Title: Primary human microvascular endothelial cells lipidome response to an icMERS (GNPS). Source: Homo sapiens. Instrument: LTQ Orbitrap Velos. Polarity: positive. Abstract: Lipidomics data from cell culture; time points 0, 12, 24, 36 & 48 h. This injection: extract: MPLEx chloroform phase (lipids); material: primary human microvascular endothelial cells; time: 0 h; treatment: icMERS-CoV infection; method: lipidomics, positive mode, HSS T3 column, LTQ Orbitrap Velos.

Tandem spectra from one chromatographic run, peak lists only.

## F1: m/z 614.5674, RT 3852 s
264.2699: 150, 313.2766: 499, 341.2976: 513, 399.4727: 71, 551.6324: 804, 558.4445: 107, 579.5530: 999, 595.6139: 96, 596.7573: 183, 597.5464: 330

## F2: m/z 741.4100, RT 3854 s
340.0777: 189, 342.1081: 212, 365.4375: 999, 367.4130: 885, 454.3914: 141, 467.5057: 371, 468.5344: 479, 552.6833: 140, 723.7422: 832, 724.5297: 783

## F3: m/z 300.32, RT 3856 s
240.0636: 27, 244.0568: 29, 282.3413: 999, 283.2551: 50

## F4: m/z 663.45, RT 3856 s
439.2018: 49, 495.2641: 721, 551.3270: 999, 607.3892: 551, 663.4512: 116

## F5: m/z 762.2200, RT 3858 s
149.0443: 110, 184.0728: 999, 185.0765: 99, 221.0837: 62, 281.0504: 86, 283.0474: 104, 299.0607: 62, 301.0581: 86, 343.0141: 81, 417.0335: 68

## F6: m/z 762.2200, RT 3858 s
184.0915: 771, 281.0941: 422, 282.0711: 395, 283.0744: 742, 431.1412: 487, 505.1987: 695, 506.1892: 490, 507.1569: 777, 620.6978: 999, 621.7249: 492

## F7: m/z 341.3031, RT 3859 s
95.0849: 132, 97.1006: 53, 109.1006: 88, 111.1163: 31, 123.1163: 55, 137.1321: 19, 267.2680: 30, 285.2778: 114, 324.9851: 47, 341.3037: 999

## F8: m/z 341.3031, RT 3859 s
81.0838: 229, 85.0952: 109, 95.0955: 359, 97.0904: 423, 109.1270: 276, 111.1099: 238, 123.1472: 250, 137.1455: 174, 267.2408: 474, 285.2946: 999

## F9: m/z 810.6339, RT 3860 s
95.0849: 392, 109.1007: 244, 121.1007: 196, 184.0728: 999, 294.3144: 293, 313.2729: 174, 337.2728: 177, 339.2882: 230, 392.2912: 148, 419.3506: 575

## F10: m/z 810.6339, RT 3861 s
390.3506: 189, 392.3143: 999, 418.3551: 150, 419.3952: 451, 446.3676: 117, 472.4124: 322, 474.3754: 327, 498.4259: 244, 669.6952: 446, 792.7634: 326

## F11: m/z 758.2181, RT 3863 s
147.0651: 209, 149.0442: 581, 221.0835: 473, 225.0421: 267, 281.0500: 999, 299.0605: 663, 341.0162: 729, 355.0687: 447, 359.0271: 492, 415.0351: 579

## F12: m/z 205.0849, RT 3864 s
135.0815: 732, 135.1144: 999, 149.1312: 753, 177.0932: 743, 203.0003: 684

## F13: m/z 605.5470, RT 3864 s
95.0849: 371, 97.1006: 211, 109.1007: 299, 111.1163: 130, 121.1007: 128, 123.1164: 172, 135.1164: 135, 149.1319: 87, 265.2517: 159, 605.5497: 999

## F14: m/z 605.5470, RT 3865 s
151.1323: 137, 247.2672: 234, 265.2748: 999, 267.2830: 393, 293.3089: 365, 321.2813: 293, 341.3449: 349, 531.5599: 176, 586.7064: 213, 587.6603: 824

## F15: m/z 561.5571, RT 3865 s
95.0849: 637, 97.1005: 534, 109.1006: 930, 111.1163: 465, 123.1163: 903, 137.1320: 999, 151.1476: 516, 165.1631: 347, 183.1374: 442, 543.5485: 385

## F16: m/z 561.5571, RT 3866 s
365.3697: 119, 379.3852: 115, 393.3814: 152, 407.3947: 131, 421.4171: 145, 435.4371: 140, 449.4283: 120, 463.4756: 125, 477.4772: 163, 543.5202: 999

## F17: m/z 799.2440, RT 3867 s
184.0598: 999, 404.2924: 138, 643.6270: 141, 657.6741: 838, 658.6894: 457, 739.1015: 153, 739.7279: 999, 740.7071: 490, 780.8443: 387, 781.8149: 547

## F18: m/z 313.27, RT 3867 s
81.0884: 124, 85.1212: 38, 95.0856: 165, 109.0923: 165, 123.1488: 119, 151.1992: 35, 239.2814: 436, 257.2550: 500, 295.1986: 57, 313.2746: 999

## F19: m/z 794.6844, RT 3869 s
184.0730: 45, 252.2683: 131, 264.2678: 999, 265.2711: 110, 282.2785: 129, 368.3878: 30, 614.6217: 19, 616.6380: 46, 617.6414: 13, 632.6331: 26

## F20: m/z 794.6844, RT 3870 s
264.2802: 521, 265.0075: 15, 282.3055: 13, 368.4310: 28, 444.3774: 14, 602.6975: 41, 614.6830: 999, 616.6765: 150, 632.7012: 281, 653.5638: 14

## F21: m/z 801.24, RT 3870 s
184.0273: 999, 185.0447: 46, 645.6224: 136, 646.6873: 89, 659.6606: 220, 660.6105: 183, 740.5541: 41, 741.6595: 105, 782.7305: 206, 783.7502: 200

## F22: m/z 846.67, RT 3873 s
184.0568: 662, 185.0522: 76, 186.1514: 31, 450.0184: 30, 462.4139: 39, 660.7740: 43, 661.6684: 999, 783.7754: 114, 828.0701: 23, 828.7766: 63

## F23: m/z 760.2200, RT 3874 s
149.0443: 485, 184.0727: 999, 221.0836: 333, 281.0500: 560, 282.0503: 219, 283.0471: 290, 299.0608: 357, 341.0165: 294, 343.0143: 250, 417.0337: 261

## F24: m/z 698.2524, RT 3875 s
147.0649: 151, 149.0442: 435, 207.0316: 234, 221.0835: 999, 225.0421: 564, 239.0941: 309, 281.0500: 387, 295.1018: 348, 299.0605: 273, 369.1200: 127

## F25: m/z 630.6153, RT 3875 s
264.2916: 666, 264.9392: 22, 282.2872: 58, 366.3893: 28, 408.3985: 22, 600.6256: 149, 612.6087: 999, 613.3914: 18

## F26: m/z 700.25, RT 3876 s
149.0442: 747, 207.0315: 281, 221.0835: 999, 222.0840: 259, 223.0800: 305, 225.0421: 724, 227.0381: 232, 239.0941: 293, 281.0500: 358, 299.0605: 238

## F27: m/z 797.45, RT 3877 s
184.0350: 69, 264.2699: 70, 265.2760: 75, 423.4479: 620, 615.7120: 86, 616.6578: 206, 617.6679: 47, 634.6921: 54, 738.7176: 38, 780.3471: 999

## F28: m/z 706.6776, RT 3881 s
184.0763: 999, 565.6890: 219, 579.4487: 225, 580.4312: 436, 601.6882: 212, 630.7084: 568, 648.7146: 900, 671.6446: 235, 688.8322: 988, 689.7927: 717

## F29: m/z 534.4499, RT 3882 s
268.3346: 999, 296.3371: 136, 422.4229: 63, 450.5104: 116, 492.7124: 57, 498.6098: 99, 499.6619: 110, 515.6749: 56, 516.5887: 794, 517.5175: 188

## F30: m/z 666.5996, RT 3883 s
311.3036: 246, 313.3378: 52, 339.2997: 398, 341.3021: 295, 365.2916: 216, 367.3271: 405, 610.4985: 95, 631.5909: 999, 648.6747: 379, 649.6184: 811
